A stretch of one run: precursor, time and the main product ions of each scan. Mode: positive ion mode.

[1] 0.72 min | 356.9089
BEGIN PEAKS
{90.9771, 1000}
{220.9343, 818}
{288.9216, 337}
END PEAKS

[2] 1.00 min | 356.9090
BEGIN PEAKS
{90.9771, 1000}
{220.9344, 810}
{287.8845, 54}
{288.9215, 355}
END PEAKS

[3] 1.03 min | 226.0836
BEGIN PEAKS
{77.0647, 57}
{77.0720, 53}
{84.9603, 518}
{90.9771, 1000}
{102.9707, 121}
{103.9396, 100}
{114.9565, 88}
{115.9639, 73}
{116.9723, 84}
{117.9799, 129}
{126.9553, 113}
{134.0127, 77}
{143.9969, 365}
{144.9663, 136}
{149.8980, 62}
{161.9448, 281}
{161.9696, 203}
{162.0074, 788}
{166.0837, 416}
{174.8701, 54}
{179.9553, 213}
{180.0180, 86}
{184.9614, 114}
{197.9194, 73}
{226.0854, 118}
END PEAKS

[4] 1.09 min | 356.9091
BEGIN PEAKS
{90.9771, 1000}
{220.9344, 822}
{287.8842, 48}
{288.9217, 364}
END PEAKS

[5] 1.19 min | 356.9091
BEGIN PEAKS
{90.9771, 1000}
{220.9345, 859}
{287.8854, 47}
{288.9220, 409}
END PEAKS

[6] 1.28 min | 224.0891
BEGIN PEAKS
{90.9479, 14}
{97.9696, 12}
{113.9639, 228}
{131.9743, 74}
{132.9585, 13}
{137.9640, 14}
{141.9586, 211}
{155.9746, 94}
{156.9826, 28}
{159.9691, 213}
{165.0520, 140}
{174.9927, 16}
{177.9558, 51}
{177.9804, 11}
{182.9853, 22}
{200.9721, 88}
{224.0891, 1000}
END PEAKS

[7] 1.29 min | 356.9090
BEGIN PEAKS
{90.9771, 1000}
{220.9344, 791}
{287.8848, 47}
{288.9218, 393}
END PEAKS

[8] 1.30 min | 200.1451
BEGIN PEAKS
{88.9688, 222}
{90.9480, 63}
{107.9506, 96}
{125.9610, 128}
{128.9507, 1000}
{135.9452, 331}
{142.1031, 61}
{146.9611, 685}
{153.9557, 229}
{158.9611, 406}
{176.9701, 157}
{182.1344, 127}
{200.1449, 183}
END PEAKS

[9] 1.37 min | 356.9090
BEGIN PEAKS
{90.9771, 1000}
{220.9342, 845}
{287.8855, 42}
{288.9214, 388}
END PEAKS

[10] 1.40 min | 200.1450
BEGIN PEAKS
{88.9689, 220}
{90.9481, 64}
{107.9506, 97}
{114.9716, 43}
{125.9610, 127}
{128.9507, 1000}
{135.9453, 323}
{142.1031, 59}
{146.9612, 675}
{153.9557, 229}
{158.9611, 401}
{176.9701, 156}
{182.1345, 127}
{200.1449, 197}
END PEAKS

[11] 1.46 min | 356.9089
BEGIN PEAKS
{90.9771, 1000}
{220.9344, 864}
{287.8848, 44}
{288.9218, 347}
END PEAKS

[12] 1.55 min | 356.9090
BEGIN PEAKS
{90.9771, 1000}
{220.9344, 788}
{288.9214, 331}
END PEAKS

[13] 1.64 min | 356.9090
BEGIN PEAKS
{90.9771, 1000}
{220.9344, 749}
{287.8850, 40}
{288.9221, 339}
END PEAKS

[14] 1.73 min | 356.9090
BEGIN PEAKS
{90.9771, 1000}
{220.9343, 823}
{287.8851, 45}
{288.9214, 357}
END PEAKS

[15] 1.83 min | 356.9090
BEGIN PEAKS
{90.9771, 1000}
{220.9345, 825}
{288.9217, 329}
END PEAKS

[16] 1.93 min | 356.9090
BEGIN PEAKS
{90.9771, 1000}
{220.9344, 864}
{287.8862, 46}
{288.9217, 397}
END PEAKS

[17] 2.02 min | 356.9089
BEGIN PEAKS
{90.9771, 1000}
{220.9344, 817}
{287.8840, 53}
{288.9218, 375}
END PEAKS

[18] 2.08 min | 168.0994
BEGIN PEAKS
{84.9603, 1000}
{85.9636, 199}
{102.9707, 149}
{103.9740, 46}
{120.9810, 67}
{150.0553, 75}
{168.0996, 547}
END PEAKS

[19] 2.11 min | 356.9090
BEGIN PEAKS
{90.9771, 1000}
{220.9344, 820}
{287.8851, 61}
{288.9218, 356}
END PEAKS

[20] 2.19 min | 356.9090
BEGIN PEAKS
{90.9771, 1000}
{220.9344, 848}
{287.8843, 49}
{288.9216, 350}
END PEAKS

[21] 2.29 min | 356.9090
BEGIN PEAKS
{90.9771, 1000}
{220.9344, 779}
{287.8832, 57}
{288.9218, 358}
END PEAKS

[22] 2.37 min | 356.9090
BEGIN PEAKS
{90.9771, 1000}
{220.9343, 732}
{287.8853, 47}
{288.9217, 342}
END PEAKS

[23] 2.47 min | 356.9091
BEGIN PEAKS
{90.9771, 1000}
{220.9344, 913}
{288.9214, 435}
END PEAKS

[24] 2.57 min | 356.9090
BEGIN PEAKS
{90.9771, 1000}
{220.9344, 752}
{287.8849, 54}
{288.9217, 358}
END PEAKS

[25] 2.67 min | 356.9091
BEGIN PEAKS
{90.9771, 1000}
{220.9344, 807}
{287.8844, 51}
{288.9213, 325}
END PEAKS

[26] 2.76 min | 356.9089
BEGIN PEAKS
{90.9771, 1000}
{220.9344, 809}
{288.9216, 363}
END PEAKS

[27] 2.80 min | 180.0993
BEGIN PEAKS
{84.9604, 11}
{97.9917, 217}
{116.0020, 137}
{134.0122, 13}
{180.0994, 1000}
END PEAKS

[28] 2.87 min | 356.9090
BEGIN PEAKS
{90.9771, 1000}
{220.9344, 826}
{287.8853, 51}
{288.9216, 378}
END PEAKS

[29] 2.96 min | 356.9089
BEGIN PEAKS
{90.9771, 1000}
{220.9343, 797}
{287.8856, 46}
{288.9214, 337}
END PEAKS

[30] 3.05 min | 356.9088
BEGIN PEAKS
{90.9771, 1000}
{220.9345, 758}
{287.8838, 46}
{288.9216, 351}
END PEAKS

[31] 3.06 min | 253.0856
BEGIN PEAKS
{212.0591, 222}
{230.0699, 1000}
{248.0804, 181}
END PEAKS

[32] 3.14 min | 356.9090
BEGIN PEAKS
{90.9771, 1000}
{220.9343, 813}
{287.8856, 45}
{288.9216, 392}
END PEAKS

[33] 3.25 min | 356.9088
BEGIN PEAKS
{90.9771, 1000}
{220.9343, 808}
{287.8851, 45}
{288.9214, 354}
END PEAKS

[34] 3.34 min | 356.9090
BEGIN PEAKS
{90.9771, 1000}
{220.9343, 729}
{287.8863, 42}
{288.9213, 363}
END PEAKS

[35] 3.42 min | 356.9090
BEGIN PEAKS
{90.9771, 1000}
{220.9343, 774}
{287.8850, 54}
{288.9215, 358}
END PEAKS

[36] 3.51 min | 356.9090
BEGIN PEAKS
{90.9771, 1000}
{220.9344, 754}
{288.9214, 347}
END PEAKS

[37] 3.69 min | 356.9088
BEGIN PEAKS
{90.9771, 1000}
{220.9343, 861}
{288.9216, 371}
END PEAKS

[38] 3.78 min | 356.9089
BEGIN PEAKS
{90.9771, 1000}
{220.9344, 867}
{287.8844, 51}
{288.9217, 347}
END PEAKS

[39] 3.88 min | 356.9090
BEGIN PEAKS
{90.9771, 1000}
{220.9344, 827}
{288.9217, 369}
END PEAKS

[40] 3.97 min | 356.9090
BEGIN PEAKS
{90.9771, 1000}
{220.9343, 813}
{287.8844, 43}
{288.9214, 346}
END PEAKS

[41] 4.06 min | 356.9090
BEGIN PEAKS
{90.9771, 1000}
{220.9344, 833}
{287.8852, 52}
{288.9218, 376}
END PEAKS

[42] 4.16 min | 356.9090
BEGIN PEAKS
{90.9771, 1000}
{220.9344, 883}
{287.8858, 46}
{288.9217, 385}
END PEAKS

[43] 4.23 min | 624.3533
BEGIN PEAKS
{305.1572, 127}
{306.1632, 125}
{322.1620, 111}
{323.1683, 1000}
{324.1744, 979}
{325.1773, 86}
END PEAKS

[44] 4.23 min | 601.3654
BEGIN PEAKS
{154.0967, 60}
{201.0976, 61}
{236.1648, 103}
{237.1699, 208}
{238.1774, 104}
{282.1697, 484}
{283.1757, 733}
{284.1819, 473}
{300.1802, 521}
{301.1862, 1000}
{301.2204, 52}
{302.1925, 507}
END PEAKS

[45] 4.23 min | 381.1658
BEGIN PEAKS
{162.0071, 41}
{168.0698, 90}
{186.0798, 53}
{294.1339, 348}
{296.1491, 54}
{312.1440, 156}
{340.1387, 246}
{345.1508, 42}
{358.1499, 1000}
{376.1605, 743}
{381.1650, 57}
END PEAKS

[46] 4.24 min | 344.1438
BEGIN PEAKS
{133.0861, 50}
{140.0681, 78}
{146.0187, 234}
{280.1277, 41}
{282.1437, 628}
{326.1336, 1000}
{344.1441, 870}
END PEAKS

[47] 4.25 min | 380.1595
BEGIN PEAKS
{162.0067, 52}
{168.0697, 87}
{186.0796, 72}
{221.1249, 41}
{293.1279, 342}
{308.1506, 47}
{311.1385, 154}
{315.8850, 60}
{339.1322, 252}
{357.1436, 1000}
{375.1551, 622}
{380.1604, 69}
END PEAKS

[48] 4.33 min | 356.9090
BEGIN PEAKS
{90.9771, 1000}
{220.9344, 857}
{287.8849, 41}
{288.9218, 370}
END PEAKS

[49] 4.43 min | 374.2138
BEGIN PEAKS
{146.0445, 148}
{154.0826, 52}
{214.1034, 76}
{226.1031, 38}
{228.1186, 39}
{241.1281, 36}
{264.1923, 36}
{295.1762, 44}
{296.1818, 378}
{308.1225, 37}
{310.1975, 379}
{314.1924, 194}
{328.2081, 291}
{356.2031, 769}
{374.2133, 1000}
END PEAKS

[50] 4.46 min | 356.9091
BEGIN PEAKS
{90.9771, 1000}
{220.9345, 809}
{287.8847, 49}
{288.9217, 369}
END PEAKS

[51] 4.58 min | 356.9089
BEGIN PEAKS
{90.9771, 1000}
{220.9344, 848}
{287.8849, 50}
{288.9218, 379}
END PEAKS

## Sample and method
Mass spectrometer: Q Exactive
Run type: standard
Method: Q Exactive, positive mode, top5 DDA
Title: Pseudonitzschia Cell Extracts 191228
Keywords: Pseudo-Nitzschia, Metabolomics, GNPS
